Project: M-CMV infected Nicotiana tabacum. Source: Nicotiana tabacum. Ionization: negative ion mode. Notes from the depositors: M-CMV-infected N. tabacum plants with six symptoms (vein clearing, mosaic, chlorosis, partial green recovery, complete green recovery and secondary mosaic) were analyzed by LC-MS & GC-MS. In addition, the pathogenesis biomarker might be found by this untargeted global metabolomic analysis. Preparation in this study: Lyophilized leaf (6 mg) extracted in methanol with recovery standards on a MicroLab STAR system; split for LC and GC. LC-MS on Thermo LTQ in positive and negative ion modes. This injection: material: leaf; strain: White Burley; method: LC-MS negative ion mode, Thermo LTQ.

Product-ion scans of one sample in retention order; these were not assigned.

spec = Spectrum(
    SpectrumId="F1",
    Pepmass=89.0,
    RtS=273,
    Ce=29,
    mz=[87.9, 88.7],
    i=[161, 1000]
)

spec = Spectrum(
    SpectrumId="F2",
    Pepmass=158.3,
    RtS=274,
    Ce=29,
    mz=[114.1, 114.8, 158.0],
    i=[5, 28, 1000]
)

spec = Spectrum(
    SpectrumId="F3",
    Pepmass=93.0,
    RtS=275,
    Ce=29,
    mz=[60.0, 73.0, 73.9, 92.8],
    i=[1, 3, 2, 1000]
)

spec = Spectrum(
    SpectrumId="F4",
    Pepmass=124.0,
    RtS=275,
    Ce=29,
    mz=[59.7, 60.7, 61.6, 78.1, 79.2, 79.9, 90.9, 92.0, 92.9, 94.9, 96.8, 104.2, 104.9, 105.9, 108.1, 123.9],
    i=[99, 55, 1000, 29, 435, 452, 135, 64, 106, 22, 76, 238, 358, 68, 20, 821]
)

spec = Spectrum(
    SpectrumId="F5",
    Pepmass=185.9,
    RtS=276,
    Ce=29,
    mz=[88.7, 89.9, 90.8, 91.9, 92.8, 102.8, 110.3, 115.9, 116.8, 120.3, 121.9, 122.8, 123.9, 124.9, 134.8, 140.9, 141.9, 145.9, 146.8, 147.9, 148.8, 154.0, 155.0, 156.2, 166.0, 166.9, 168.0, 186.0],
    i=[80, 78, 130, 189, 191, 56, 70, 123, 108, 77, 188, 158, 388, 212, 120, 209, 68, 188, 407, 425, 180, 67, 143, 57, 493, 1000, 450, 157]
)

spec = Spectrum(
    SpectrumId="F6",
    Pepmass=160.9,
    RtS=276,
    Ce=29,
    mz=[58.8, 70.7, 72.8, 74.8, 80.8, 82.8, 84.9, 86.9, 88.7, 96.9, 98.8, 100.7, 102.8, 112.8, 114.8, 116.2, 116.9, 117.9, 125.0, 127.8, 128.8, 130.0, 130.9, 132.1, 132.9, 140.9, 142.8, 161.0],
    i=[163, 87, 303, 28, 36, 141, 174, 59, 388, 342, 138, 328, 67, 488, 112, 79, 676, 26, 29, 27, 48, 70, 1000, 84, 768, 45, 251, 248]
)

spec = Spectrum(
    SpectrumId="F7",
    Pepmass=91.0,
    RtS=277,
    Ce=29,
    mz=[59.0, 59.9, 90.8],
    i=[1, 1, 1000]
)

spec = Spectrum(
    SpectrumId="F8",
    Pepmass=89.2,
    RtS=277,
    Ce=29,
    mz=[88.8],
    i=[1000]
)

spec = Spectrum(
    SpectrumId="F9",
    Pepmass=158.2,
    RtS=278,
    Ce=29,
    mz=[111.9, 112.9, 114.9, 128.9, 139.1, 158.1],
    i=[7, 7, 22, 9, 8, 1000]
)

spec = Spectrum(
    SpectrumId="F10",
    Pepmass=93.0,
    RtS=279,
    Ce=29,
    mz=[89.9, 92.7],
    i=[1, 1000]
)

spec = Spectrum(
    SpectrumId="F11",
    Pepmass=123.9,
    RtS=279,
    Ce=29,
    mz=[59.8, 61.7, 79.1, 79.7, 81.1, 90.8, 91.8, 92.8, 103.9, 104.8, 105.9, 123.8],
    i=[63, 1000, 155, 548, 24, 195, 75, 94, 186, 289, 52, 953]
)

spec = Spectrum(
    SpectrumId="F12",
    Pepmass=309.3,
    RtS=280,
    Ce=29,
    mz=[171.0, 211.1, 251.2, 291.1, 292.2],
    i=[86, 93, 43, 1000, 97]
)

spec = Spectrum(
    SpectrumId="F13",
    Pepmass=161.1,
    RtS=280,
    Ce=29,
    mz=[58.8, 70.9, 72.8, 75.0, 80.9, 82.7, 84.8, 86.9, 88.8, 96.7, 98.3, 98.9, 100.8, 102.9, 112.9, 114.2, 114.9, 116.1, 116.8, 125.0, 128.7, 129.9, 130.8, 132.0, 132.9, 140.8, 142.9, 161.0],
    i=[221, 107, 330, 36, 42, 208, 147, 81, 368, 481, 56, 110, 360, 42, 472, 59, 151, 48, 840, 79, 75, 78, 1000, 57, 791, 29, 289, 296]
)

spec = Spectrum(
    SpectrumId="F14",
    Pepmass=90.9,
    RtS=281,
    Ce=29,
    mz=[58.9, 71.9, 72.9, 90.7],
    i=[1, 1, 2, 1000]
)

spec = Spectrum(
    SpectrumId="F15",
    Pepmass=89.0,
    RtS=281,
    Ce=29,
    mz=[75.0, 88.7],
    i=[2, 1000]
)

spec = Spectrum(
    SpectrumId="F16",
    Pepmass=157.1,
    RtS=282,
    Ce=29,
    mz=[112.9, 139.0, 156.9],
    i=[8, 5, 1000]
)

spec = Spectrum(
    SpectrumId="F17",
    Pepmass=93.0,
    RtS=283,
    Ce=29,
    mz=[72.9, 92.8],
    i=[3, 1000]
)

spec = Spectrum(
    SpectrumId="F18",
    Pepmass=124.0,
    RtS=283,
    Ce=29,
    mz=[59.6, 60.8, 61.7, 78.6, 79.6, 81.0, 90.9, 91.7, 92.9, 96.8, 104.1, 104.9, 106.0, 123.7],
    i=[59, 64, 1000, 42, 583, 23, 101, 62, 57, 30, 196, 209, 43, 908]
)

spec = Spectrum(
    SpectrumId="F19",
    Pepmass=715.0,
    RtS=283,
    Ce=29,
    mz=[307.0, 669.6, 671.2],
    i=[31, 24, 1000]
)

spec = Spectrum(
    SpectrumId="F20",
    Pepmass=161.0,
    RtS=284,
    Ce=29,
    mz=[58.9, 70.9, 72.8, 74.7, 80.9, 82.9, 84.8, 86.8, 88.7, 96.7, 98.7, 100.7, 102.8, 112.8, 114.9, 116.4, 117.0, 118.0, 124.9, 128.2, 128.8, 129.8, 130.8, 132.7, 142.9, 143.9, 161.0],
    i=[135, 36, 323, 37, 56, 177, 231, 77, 423, 400, 87, 382, 35, 477, 222, 239, 553, 23, 38, 23, 25, 52, 1000, 844, 348, 21, 156]
)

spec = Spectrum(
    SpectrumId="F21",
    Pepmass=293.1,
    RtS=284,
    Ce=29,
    mz=[221.2, 236.0],
    i=[344, 1000]
)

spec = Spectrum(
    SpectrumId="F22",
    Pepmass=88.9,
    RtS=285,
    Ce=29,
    mz=[61.0, 70.8, 88.8],
    i=[1, 12, 1000]
)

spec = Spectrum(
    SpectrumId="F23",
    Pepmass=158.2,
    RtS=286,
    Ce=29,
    mz=[112.0, 113.0, 114.0, 114.8, 139.0, 158.0],
    i=[8, 14, 8, 25, 7, 1000]
)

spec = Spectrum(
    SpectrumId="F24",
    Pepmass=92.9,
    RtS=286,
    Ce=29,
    mz=[61.9, 71.9, 73.9, 92.8],
    i=[1, 1, 3, 1000]
)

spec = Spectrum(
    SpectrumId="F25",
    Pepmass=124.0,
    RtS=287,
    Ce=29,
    mz=[60.0, 61.6, 79.6, 80.9, 90.8, 91.9, 92.9, 94.9, 97.0, 103.9, 104.8, 108.8, 123.8],
    i=[29, 711, 615, 17, 141, 61, 49, 18, 72, 46, 260, 50, 1000]
)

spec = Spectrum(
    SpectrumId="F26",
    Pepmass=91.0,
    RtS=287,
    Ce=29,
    mz=[59.9, 60.9, 70.9, 71.9, 72.9],
    i=[355, 80, 1000, 563, 922]
)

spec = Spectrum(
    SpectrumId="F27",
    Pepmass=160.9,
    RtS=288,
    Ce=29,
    mz=[58.8, 68.8, 70.8, 72.9, 80.8, 82.9, 84.9, 86.7, 88.7, 96.9, 98.9, 100.6, 102.7, 112.7, 114.2, 114.8, 115.9, 116.9, 124.8, 128.6, 129.9, 130.9, 132.1, 132.9, 141.1, 142.9, 160.9],
    i=[100, 23, 56, 383, 51, 244, 235, 31, 381, 385, 50, 346, 81, 417, 21, 197, 62, 662, 61, 45, 99, 1000, 56, 618, 39, 315, 211]
)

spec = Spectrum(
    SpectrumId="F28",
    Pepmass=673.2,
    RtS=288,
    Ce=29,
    mz=[208.9, 247.1, 407.2, 419.3, 437.3, 445.2, 455.5, 483.2, 593.3, 611.5, 619.3, 629.3, 637.4, 654.6, 655.3],
    i=[246, 36, 22, 43, 179, 68, 49, 67, 61, 172, 74, 136, 1000, 60, 405]
)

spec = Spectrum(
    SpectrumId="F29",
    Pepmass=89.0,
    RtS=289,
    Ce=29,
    mz=[70.9, 88.7],
    i=[8, 1000]
)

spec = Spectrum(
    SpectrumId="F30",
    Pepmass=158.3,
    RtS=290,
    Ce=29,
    mz=[111.8, 112.9, 114.8, 128.9, 139.1, 158.1],
    i=[10, 10, 53, 7, 7, 1000]
)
